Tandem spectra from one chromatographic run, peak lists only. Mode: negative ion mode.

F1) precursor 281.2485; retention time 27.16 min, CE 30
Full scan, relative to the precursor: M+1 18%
281.141	1
281.183	1
281.249	100
281.331	1

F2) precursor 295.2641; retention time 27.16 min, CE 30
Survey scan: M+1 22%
63.978	14
134.853	13
295.264	100

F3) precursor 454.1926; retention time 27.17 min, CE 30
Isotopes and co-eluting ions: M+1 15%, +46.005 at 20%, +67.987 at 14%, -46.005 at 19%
55.316	21
61.988	100
69.313	20
71.141	19
91.264	22
120.978	20
172.975	20
174.751	18

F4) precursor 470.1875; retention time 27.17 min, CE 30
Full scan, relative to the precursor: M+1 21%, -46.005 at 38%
57.227	23
59.409	26
61.988	100
61.992	26
65.716	25
69.922	26

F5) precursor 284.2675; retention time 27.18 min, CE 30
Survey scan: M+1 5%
94.857	10
165.848	10
170.246	10
175.673	12
284.268	100

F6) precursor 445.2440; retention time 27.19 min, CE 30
59.014	100
71.029	37
131.571	37
154.498	36
207.740	36
259.669	38
430.884	42

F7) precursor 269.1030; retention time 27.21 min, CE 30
203.033	100

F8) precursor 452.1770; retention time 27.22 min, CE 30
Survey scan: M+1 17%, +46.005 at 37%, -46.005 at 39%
61.988	100
79.619	20
81.243	22
129.428	19
162.187	19
289.380	18

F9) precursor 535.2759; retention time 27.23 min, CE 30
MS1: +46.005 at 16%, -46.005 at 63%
59.014	64
61.988	79
100.934	100
126.089	61
373.116	73

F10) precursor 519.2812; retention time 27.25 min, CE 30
59.014	100
61.989	53
79.928	44
97.065	60
137.966	61
158.977	43

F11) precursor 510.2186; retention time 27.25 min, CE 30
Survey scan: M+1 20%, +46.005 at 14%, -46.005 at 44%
61.083	24
61.988	100
76.060	19
305.814	24

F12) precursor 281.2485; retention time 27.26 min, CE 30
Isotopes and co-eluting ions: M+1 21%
281.141	1
281.183	1
281.249	100
281.330	1

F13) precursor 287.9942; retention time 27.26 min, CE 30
56.695	9
59.014	100
75.826	8
75.977	9
126.328	10
136.595	8
156.709	8
168.403	9
227.975	16
249.371	9

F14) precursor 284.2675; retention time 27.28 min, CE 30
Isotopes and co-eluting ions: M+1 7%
59.014	15
73.449	9
121.785	9
185.576	10
284.268	100

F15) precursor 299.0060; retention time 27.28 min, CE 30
59.014	24
217.003	100

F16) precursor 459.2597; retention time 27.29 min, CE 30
59.014	100
98.880	33
106.012	33
289.824	32
344.012	39

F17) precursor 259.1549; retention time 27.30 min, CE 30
59.014	98
87.009	100
99.045	31
259.153	65

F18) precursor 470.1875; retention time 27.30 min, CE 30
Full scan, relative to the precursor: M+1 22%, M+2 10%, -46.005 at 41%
61.988	100
62.054	17
136.994	20
438.831	21

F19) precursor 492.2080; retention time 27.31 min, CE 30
59.014	100
61.988	57
68.880	45
107.062	55
115.027	52
246.816	54

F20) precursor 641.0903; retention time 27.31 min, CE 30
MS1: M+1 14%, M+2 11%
94.997	88
100.934	100
158.976	86
161.889	60
173.027	66
271.150	60
498.909	69
537.645	68
603.250	78

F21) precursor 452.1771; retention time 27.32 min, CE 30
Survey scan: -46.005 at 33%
61.988	100
64.407	30
78.493	27
83.524	30
89.841	31
366.232	30

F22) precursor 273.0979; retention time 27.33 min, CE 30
57.035	38
59.014	100
79.075	29
87.009	67
213.075	59
273.101	66

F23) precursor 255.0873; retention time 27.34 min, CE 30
73.072	100

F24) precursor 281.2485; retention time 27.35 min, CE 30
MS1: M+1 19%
281.183	1
281.249	100
281.312	1
281.330	1

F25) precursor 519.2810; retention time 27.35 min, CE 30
59.014	100
61.989	80
80.872	72
97.066	71
100.934	80
112.985	73
197.003	60
468.100	74

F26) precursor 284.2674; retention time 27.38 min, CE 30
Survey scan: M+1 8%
55.967	10
74.996	9
80.122	9
89.761	9
284.268	100

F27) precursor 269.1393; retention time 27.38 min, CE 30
154.433	100

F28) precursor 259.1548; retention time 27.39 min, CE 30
59.014	76
87.009	100
111.913	23
180.948	21
259.152	57

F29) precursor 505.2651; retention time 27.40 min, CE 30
61.929	69
61.989	100
100.934	100
164.180	74
182.190	67
186.241	79
412.053	74

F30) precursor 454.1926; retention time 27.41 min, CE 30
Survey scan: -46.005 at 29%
61.988	100
67.371	19
78.674	23
200.350	24

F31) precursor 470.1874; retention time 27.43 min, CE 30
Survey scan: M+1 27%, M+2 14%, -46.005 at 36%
56.030	21
61.988	100
64.374	22
65.748	21
68.856	24
69.120	25
89.565	23
96.324	22
106.422	22
163.168	26

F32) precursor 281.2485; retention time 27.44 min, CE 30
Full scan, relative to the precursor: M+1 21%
281.141	1
281.183	1
281.249	100
281.330	1

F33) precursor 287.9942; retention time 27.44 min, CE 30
59.014	100
168.866	9
227.973	17

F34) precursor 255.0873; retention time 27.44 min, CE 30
255.123	1
255.162	2
255.197	11
255.232	100
255.260	2

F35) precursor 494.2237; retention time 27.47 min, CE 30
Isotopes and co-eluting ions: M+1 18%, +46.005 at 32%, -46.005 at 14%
61.988	100
69.428	23
69.790	23
75.756	23

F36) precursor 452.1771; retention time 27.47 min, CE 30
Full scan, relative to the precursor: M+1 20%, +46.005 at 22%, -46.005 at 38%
51.346	19
61.988	100
160.453	21
426.317	23

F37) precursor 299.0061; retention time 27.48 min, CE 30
59.014	34
108.913	13
217.003	100

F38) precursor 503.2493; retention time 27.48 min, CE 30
59.014	100
61.988	93
100.934	67
160.985	72
207.963	75

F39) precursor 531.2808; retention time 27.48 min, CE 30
59.014	73
61.988	100
95.893	65
100.934	96
102.142	65
158.976	88
286.961	58

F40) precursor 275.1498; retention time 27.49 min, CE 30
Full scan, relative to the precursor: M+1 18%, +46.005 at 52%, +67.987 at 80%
59.014	82
143.070	32
179.022	29
275.152	100

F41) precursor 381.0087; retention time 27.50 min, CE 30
61.988	48
89.093	23
197.152	23
217.004	100

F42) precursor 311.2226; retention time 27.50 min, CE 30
118.883	74
126.835	72
158.865	79
311.225	100

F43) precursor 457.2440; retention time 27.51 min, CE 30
59.014	100
61.988	43
143.047	46
217.002	43
413.800	43

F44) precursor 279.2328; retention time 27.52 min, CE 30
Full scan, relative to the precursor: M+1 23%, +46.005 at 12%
279.233	100

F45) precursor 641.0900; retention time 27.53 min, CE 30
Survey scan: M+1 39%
94.997	44
100.934	100
158.976	80
177.089	33
180.012	34
273.344	32
466.139	38
467.957	41

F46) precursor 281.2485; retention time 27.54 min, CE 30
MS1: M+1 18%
281.141	1
281.184	1
281.249	100
281.331	1

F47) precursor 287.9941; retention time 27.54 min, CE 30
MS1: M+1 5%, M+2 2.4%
59.014	100
227.975	13
228.980	8
275.806	8

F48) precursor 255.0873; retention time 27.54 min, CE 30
87.009	100

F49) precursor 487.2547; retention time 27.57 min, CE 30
57.935	51
59.014	100
77.747	51
100.691	55
198.469	52
290.131	55

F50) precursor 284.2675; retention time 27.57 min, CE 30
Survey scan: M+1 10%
62.364	12
272.283	12
284.267	100

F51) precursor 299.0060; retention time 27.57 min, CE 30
59.014	26
87.009	14
217.002	100

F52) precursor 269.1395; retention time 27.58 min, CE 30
59.014	100

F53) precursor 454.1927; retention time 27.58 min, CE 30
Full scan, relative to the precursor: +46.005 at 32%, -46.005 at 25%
61.988	100
71.854	24
239.955	24

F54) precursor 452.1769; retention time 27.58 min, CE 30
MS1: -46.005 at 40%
61.988	100
68.194	17
85.243	18
97.468	19
150.566	19
443.960	17

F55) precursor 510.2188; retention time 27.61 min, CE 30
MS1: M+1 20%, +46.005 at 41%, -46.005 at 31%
55.903	18
61.988	100
64.463	23
94.664	21
112.543	20
244.683	22
251.485	22

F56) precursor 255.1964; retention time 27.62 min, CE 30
59.914	9
255.198	100

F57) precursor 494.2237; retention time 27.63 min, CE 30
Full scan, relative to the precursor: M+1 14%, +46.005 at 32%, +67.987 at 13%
61.988	100
131.807	16
142.018	16
151.893	21

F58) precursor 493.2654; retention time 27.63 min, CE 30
61.988	100
72.028	46
186.035	54
209.847	47

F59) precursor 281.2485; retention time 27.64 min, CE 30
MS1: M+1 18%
281.141	1
281.183	1
281.249	100
281.330	1

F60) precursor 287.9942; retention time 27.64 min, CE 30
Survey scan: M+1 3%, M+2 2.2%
59.014	100
72.876	9
203.217	9
227.974	14

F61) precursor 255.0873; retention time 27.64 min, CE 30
173.044	100

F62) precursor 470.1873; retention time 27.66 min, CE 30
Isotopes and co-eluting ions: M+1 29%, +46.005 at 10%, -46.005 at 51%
57.660	20
61.988	100
65.981	21
79.488	17

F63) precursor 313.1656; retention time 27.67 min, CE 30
59.014	100

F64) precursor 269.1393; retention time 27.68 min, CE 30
59.943	100

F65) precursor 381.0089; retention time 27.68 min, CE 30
60.909	17
61.988	32
113.071	17
217.002	100

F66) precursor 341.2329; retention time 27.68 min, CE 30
52.405	49
59.014	50
61.032	46
81.310	53
89.771	45
169.654	44
188.753	41
341.235	100

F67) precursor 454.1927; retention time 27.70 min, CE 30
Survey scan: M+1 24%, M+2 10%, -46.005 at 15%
61.988	100
80.391	31
258.520	29

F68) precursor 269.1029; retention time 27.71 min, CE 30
73.030	100

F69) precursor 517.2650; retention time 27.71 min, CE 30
59.014	100
61.988	78
100.933	68
131.842	59
374.073	59
458.478	54

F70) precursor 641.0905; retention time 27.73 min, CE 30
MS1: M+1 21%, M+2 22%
94.997	100
100.934	59
158.976	79
194.964	47
512.429	60

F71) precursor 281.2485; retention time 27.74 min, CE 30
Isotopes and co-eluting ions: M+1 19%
281.141	1
281.183	1
281.249	100
281.311	1
281.330	1

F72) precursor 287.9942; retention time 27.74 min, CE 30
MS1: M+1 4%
59.014	100
203.974	17
227.973	20

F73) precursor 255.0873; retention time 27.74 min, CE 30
117.140	100

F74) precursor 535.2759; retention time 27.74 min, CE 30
59.014	90
93.883	64
113.061	66
158.977	100
492.428	63

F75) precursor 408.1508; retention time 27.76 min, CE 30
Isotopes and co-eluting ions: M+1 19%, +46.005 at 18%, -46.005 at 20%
53.078	45
61.988	100
76.035	39
389.093	44

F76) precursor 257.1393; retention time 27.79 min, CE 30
59.014	36
87.009	38
87.045	31
90.967	28
97.066	41
102.011	31
113.967	33
128.891	33
137.086	35
257.141	100

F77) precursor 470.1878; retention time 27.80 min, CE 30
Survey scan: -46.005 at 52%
61.988	100
96.066	20
330.806	21
348.791	21

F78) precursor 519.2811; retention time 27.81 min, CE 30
59.014	100
61.988	89
86.001	66
100.934	70
158.976	58

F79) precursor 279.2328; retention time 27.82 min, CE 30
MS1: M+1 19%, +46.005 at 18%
66.969	8
279.233	100

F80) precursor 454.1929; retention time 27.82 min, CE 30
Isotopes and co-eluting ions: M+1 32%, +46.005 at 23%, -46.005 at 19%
57.001	23
61.988	100
257.962	21
260.850	24

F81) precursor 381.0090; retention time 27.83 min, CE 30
61.988	37
105.097	19
127.120	20
217.003	100
224.269	20
258.076	20
302.018	20
310.902	22

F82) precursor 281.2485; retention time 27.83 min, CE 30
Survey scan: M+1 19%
281.141	1
281.183	1
281.249	100
281.312	1
281.330	1

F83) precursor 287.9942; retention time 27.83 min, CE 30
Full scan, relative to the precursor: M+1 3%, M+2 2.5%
59.014	100
203.974	12
227.974	15
264.113	10

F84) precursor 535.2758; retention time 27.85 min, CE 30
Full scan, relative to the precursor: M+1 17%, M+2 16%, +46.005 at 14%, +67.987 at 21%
57.450	83
61.988	100
78.843	67
95.321	81
96.432	75
278.047	67

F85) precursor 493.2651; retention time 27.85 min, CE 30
59.014	100
61.988	81
78.957	38
99.045	39
100.934	41
128.842	33
133.836	33
228.236	33
287.260	35
289.693	35

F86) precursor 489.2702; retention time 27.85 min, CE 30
57.034	70
59.014	100
61.988	90
99.044	47
100.933	72
111.044	58
113.061	65
123.111	59
192.006	52
241.113	53

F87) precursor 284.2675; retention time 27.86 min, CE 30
59.014	13
80.386	9
96.352	10
133.433	10
284.267	100

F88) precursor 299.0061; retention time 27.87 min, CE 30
59.014	27
87.009	20
217.004	100

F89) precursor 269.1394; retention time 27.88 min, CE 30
230.153	100

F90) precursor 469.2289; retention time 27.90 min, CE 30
61.988	100
73.764	21
132.770	23
187.008	24
456.467	24

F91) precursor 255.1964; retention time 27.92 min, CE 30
87.008	14
255.197	100

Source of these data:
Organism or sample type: Caenorhabditis elegans
Instrument: Thermo Orbitrap ID-X Tribrid
Study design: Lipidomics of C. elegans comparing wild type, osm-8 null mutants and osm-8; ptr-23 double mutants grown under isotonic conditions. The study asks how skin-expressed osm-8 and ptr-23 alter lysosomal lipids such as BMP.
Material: whole worms (day 1 adults)
Time: day 1 adult
Medium: NGM plates with OP50, 51 mM NaCl
Method: negative mode lipidomics, C18
Genotype: wild type
Study: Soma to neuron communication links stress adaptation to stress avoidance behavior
